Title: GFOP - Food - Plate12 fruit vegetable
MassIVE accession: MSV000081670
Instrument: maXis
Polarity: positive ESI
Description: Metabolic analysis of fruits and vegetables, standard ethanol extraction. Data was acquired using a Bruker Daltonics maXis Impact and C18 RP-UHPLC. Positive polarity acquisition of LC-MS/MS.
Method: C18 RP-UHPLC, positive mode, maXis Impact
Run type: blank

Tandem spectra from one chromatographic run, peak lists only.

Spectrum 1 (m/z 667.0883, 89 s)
477.9860=4
540.0053=10
622.0279=100
623.0354=22

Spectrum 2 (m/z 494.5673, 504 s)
251.0495=5
307.1056=10
363.1642=5
494.5666=100

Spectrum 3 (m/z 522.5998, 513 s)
271.3169=2
522.5946=100

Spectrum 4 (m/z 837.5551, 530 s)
109.1001=4
184.0724=33
239.2324=7
263.2384=4
265.2490=4
313.2726=7
575.5017=62
576.5095=24
577.5188=100
578.5228=50
579.5327=12
775.5311=4
835.6023=5

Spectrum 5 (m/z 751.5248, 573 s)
148.9979=100
167.0072=11
184.0734=85
467.2494=8
603.5359=29
604.5372=14
605.5483=8
623.5019=16
625.5170=58
626.5208=24
627.5268=9
629.5529=17
749.5058=16
751.5239=97

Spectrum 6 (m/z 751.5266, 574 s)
148.9971=100
167.0048=13
184.0731=84
467.2581=6
469.2724=9
603.5378=21
604.5381=15
623.5125=7
624.5098=8
625.5173=52
626.5187=26
629.5513=12
749.5051=16
751.5234=71

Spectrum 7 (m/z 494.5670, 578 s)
270.3181=2
494.5664=100

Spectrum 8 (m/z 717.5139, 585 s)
117.0914=10
123.1188=7
239.2350=7
263.2395=8
337.2738=8
505.3352=8
549.4868=6
573.4954=8
575.5029=100
576.5066=46
577.5157=25
591.5274=11
600.5042=7
621.4822=9

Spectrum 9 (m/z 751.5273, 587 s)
148.9981=100
167.0081=12
184.0733=52
467.2553=10
603.5390=19
604.5430=8
623.5001=16
625.5170=62
626.5222=28
627.5276=13
629.5528=22
709.3815=10
749.5109=9
751.5266=73

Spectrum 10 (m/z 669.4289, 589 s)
239.2374=4
313.2717=4
573.4848=11
575.5048=24
576.5069=7
646.4250=7
646.9232=5
667.4042=12
669.4321=100

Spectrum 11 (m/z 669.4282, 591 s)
95.0858=9
573.4899=13
574.4943=5
575.5018=29
576.5262=6
646.4280=15
667.4106=22
669.4306=100

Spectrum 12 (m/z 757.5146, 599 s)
184.0739=100
185.0763=5
629.5527=10
630.5511=4
755.4497=4
757.5203=21

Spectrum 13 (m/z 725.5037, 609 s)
148.9978=48
183.0412=6
341.3068=8
469.2670=8
577.5214=12
597.4851=14
599.5038=20
600.5063=14
601.5176=37
602.5236=16
603.5352=100
604.5372=23
723.4907=13
725.5086=28

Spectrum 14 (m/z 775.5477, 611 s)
115.0751=11
148.9983=19
184.0722=100
505.3375=8
563.3797=9
603.5360=26
621.4213=10
629.5510=11
630.5569=9
631.5652=37
632.5723=23
651.5291=22
679.4574=9
773.5104=22

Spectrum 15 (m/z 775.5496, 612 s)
148.9985=19
184.0734=100
389.2547=9
447.2964=11
505.3321=8
563.3778=8
603.5319=15
604.5335=7
629.5639=11
631.5667=49
632.5706=35
651.5288=21
652.5278=8
773.5064=21

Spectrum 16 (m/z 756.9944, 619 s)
121.1010=4
125.0005=4
148.9999=4
184.0731=90
341.3045=5
575.5015=7
627.5210=4
629.5527=40
630.5541=15
631.5601=6
733.4911=5
753.5236=4
755.4549=19
756.9933=100

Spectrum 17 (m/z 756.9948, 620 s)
148.9974=4
183.0430=5
184.0731=100
341.3026=6
575.5065=8
627.5264=5
629.5496=35
630.5569=13
631.5566=5
733.4916=4
753.5301=6
755.4563=15
756.9930=84

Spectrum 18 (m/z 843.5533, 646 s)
124.0867=3
157.1228=3
184.0733=2
475.2818=4
533.3286=3
534.3406=2
575.5084=2
591.3745=3
597.4888=5
598.4877=2
649.4093=4
707.4608=2
820.5417=2
843.5526=100

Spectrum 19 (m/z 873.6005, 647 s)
117.0888=3
447.2982=2
575.5001=7
599.4979=5
601.5204=7
602.5189=5
603.5348=3
687.6238=4
737.5049=3
795.5359=2
855.7455=4
869.7209=3
870.7390=2
873.6017=100

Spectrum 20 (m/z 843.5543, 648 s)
87.0440=3
124.0871=4
229.1437=2
417.2414=2
475.2882=4
533.3273=3
591.3663=2
649.4168=3
707.4547=2
765.4950=2
821.0540=2
823.5333=2
841.0724=3
843.5525=100

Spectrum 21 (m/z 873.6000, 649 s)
157.1036=4
184.0722=3
573.4796=3
575.5007=9
576.5138=5
599.5044=7
601.5134=5
602.5218=4
603.5345=5
680.4601=3
687.6336=4
795.5523=3
810.5945=3
873.6006=100

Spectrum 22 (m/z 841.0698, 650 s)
184.0762=65
200.1231=52
203.1273=52
229.1396=65
417.2538=60
475.2879=50
533.3292=100
591.3734=95
597.4824=48
603.5410=57
654.5565=51
707.4482=47
821.0444=45
837.6136=58

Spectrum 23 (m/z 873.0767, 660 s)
200.1196=2
417.2438=2
533.3225=2
573.4821=3
575.5096=4
601.5161=4
602.5266=2
649.4149=3
707.4459=2
708.4629=3
765.4947=3
870.0939=2
870.6046=3
873.0787=100

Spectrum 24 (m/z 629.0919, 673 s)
389.2486=6
409.2677=4
494.5617=7
621.4014=5
629.0928=100

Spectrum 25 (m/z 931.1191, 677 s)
87.0456=2
417.2425=3
475.2854=4
533.3304=2
591.3747=2
649.4197=5
707.4533=3
708.4625=2
765.4921=2
823.5344=2
928.1325=2
928.6465=4
929.1454=3
931.1205=100

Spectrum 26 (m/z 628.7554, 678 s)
625.3110=6
625.3882=4
628.7554=100

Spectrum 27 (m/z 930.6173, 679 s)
87.0458=2
157.1231=3
417.2441=2
475.2874=2
533.3317=3
591.3777=2
649.4077=2
707.4507=3
765.4964=2
823.5439=2
908.0947=2
928.1385=3
928.6474=2
930.6180=100

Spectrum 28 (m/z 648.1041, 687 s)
337.1022=5
380.2460=4
447.2952=4
648.1054=100

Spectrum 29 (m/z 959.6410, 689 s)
99.0810=3
229.1430=4
417.2420=3
475.2879=2
533.3334=4
591.3736=4
649.4140=3
707.4556=3
708.4650=2
765.4860=3
873.0860=3
957.6742=3
959.6366=100

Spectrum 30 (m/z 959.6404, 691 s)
87.0450=2
99.0816=2
157.1216=2
229.1379=2
417.2468=3
475.2826=3
533.3341=2
591.3672=3
649.4181=3
823.5345=4
881.5786=2
937.1396=2
957.1512=2
959.6375=100

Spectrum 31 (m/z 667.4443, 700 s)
510.3212=5
651.4349=4
651.7699=4
652.1133=4
667.4434=100

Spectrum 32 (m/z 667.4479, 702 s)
389.2549=3
423.2659=4
651.4335=5
651.7726=4
652.1138=3
667.4464=100

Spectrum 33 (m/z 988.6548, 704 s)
475.2957=3
533.3414=3
591.3598=3
707.4509=5
988.6572=100

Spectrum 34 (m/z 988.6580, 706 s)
707.4437=3
986.1802=3
988.6605=100

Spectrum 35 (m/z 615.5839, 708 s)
615.4570=3
615.5776=100

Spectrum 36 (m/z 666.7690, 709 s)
389.2543=10
439.2095=12
495.2684=56
496.2672=22
551.3299=20
552.3228=11
607.3925=20
608.3642=9
608.4061=14
621.4114=11
651.4353=15
652.0933=9
664.4432=12
666.7739=100

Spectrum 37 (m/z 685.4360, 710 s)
683.4379=1
685.4359=100

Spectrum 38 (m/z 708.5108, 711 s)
439.2023=11
495.2670=69
496.2727=20
497.2763=7
551.3286=100
552.3315=35
607.3915=95
608.3940=45
609.3971=8
663.4529=91
664.4551=55
665.4685=10
705.4666=5

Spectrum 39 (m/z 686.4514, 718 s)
87.0458=3
423.2616=2
481.3182=3
670.7768=4
671.1057=4
671.4587=5
686.4494=100

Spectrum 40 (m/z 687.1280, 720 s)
394.2469=4
496.3318=5
670.7942=14
671.1111=10
671.4478=5
685.4393=43
687.1326=100

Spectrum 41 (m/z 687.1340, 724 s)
671.4517=3
685.4382=20
687.1337=100

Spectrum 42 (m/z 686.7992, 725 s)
400.2545=3
686.7994=100

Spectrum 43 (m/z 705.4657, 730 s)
452.2852=6
475.2830=7
577.5239=16
690.1207=8
690.4709=5
690.8092=7
705.4639=100

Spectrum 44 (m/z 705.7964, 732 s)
495.2639=4
577.5211=11
578.5221=7
641.5299=5
663.4557=5
690.1287=6
690.4620=7
705.7975=100

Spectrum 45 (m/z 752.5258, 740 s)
148.9975=100
167.0074=13
469.2688=14
601.5150=7
603.5335=27
604.5405=10
623.4966=19
624.4985=8
625.5153=54
626.5128=19
627.5161=9
749.5034=35
750.5182=10
752.5268=31

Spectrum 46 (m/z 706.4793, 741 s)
578.5206=8
679.4658=4
706.4815=100

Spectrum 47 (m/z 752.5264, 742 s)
148.9983=100
467.2524=5
469.2672=6
601.5198=8
603.5331=30
604.5410=8
623.4935=22
624.5066=7
625.5170=54
626.5176=20
627.5197=5
749.5055=23
750.5038=13
752.5289=32

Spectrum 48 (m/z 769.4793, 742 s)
170.9786=5
325.2100=19
326.2172=6
467.2550=11
468.2545=5
489.2319=14
490.2415=8
491.2494=4
767.4627=5
769.4770=100

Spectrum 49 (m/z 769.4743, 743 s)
170.9793=8
195.0028=4
325.2108=9
327.2228=4
467.2496=6
489.2344=15
490.2299=6
491.2503=3
766.5483=3
767.4656=5
769.4754=100

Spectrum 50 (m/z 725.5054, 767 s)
148.9973=100
575.5071=12
577.5190=14
578.5164=8
596.4750=7
597.4841=25
598.4858=8
599.5008=36
600.5055=21
603.5330=9
625.5117=11
722.4803=13
723.4907=33
725.5030=71

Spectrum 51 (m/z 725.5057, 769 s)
148.9971=100
167.0083=9
469.2699=7
574.4911=7
575.5030=11
577.5178=16
597.4839=27
598.4886=11
599.5029=41
600.5049=16
603.5320=11
722.4788=8
723.4922=35
725.5027=74

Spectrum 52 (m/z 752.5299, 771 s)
148.9975=100
167.0061=10
467.2545=5
469.2664=11
603.5337=30
604.5436=11
623.5000=14
624.4990=7
625.5168=67
626.5215=22
627.5178=7
749.5046=21
750.5107=9
752.5236=26

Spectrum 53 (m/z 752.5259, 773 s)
148.9975=100
150.0020=7
167.0088=8
467.2472=6
469.2684=12
603.5321=27
604.5409=8
623.4944=16
624.5051=8
625.5155=68
626.5197=23
749.5063=25
750.5120=13
752.5222=35

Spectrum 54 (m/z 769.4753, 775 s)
170.9772=4
325.2118=12
327.2220=5
467.2562=11
489.2415=16
490.2333=4
599.5047=5
767.4719=4
769.4783=100

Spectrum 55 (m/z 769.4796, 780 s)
170.9803=4
195.0039=5
325.2132=9
327.2202=5
467.2545=12
468.2627=5
489.2298=7
491.2548=6
599.5040=4
767.4734=8
769.4760=100

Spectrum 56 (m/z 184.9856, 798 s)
55.9387=7
56.9457=10
97.9687=44
113.9628=46
115.9793=9
116.9720=100
117.9802=16
118.9424=21
118.9675=27
126.9668=10
131.9749=36
136.9546=18
141.9610=10
154.9648=7
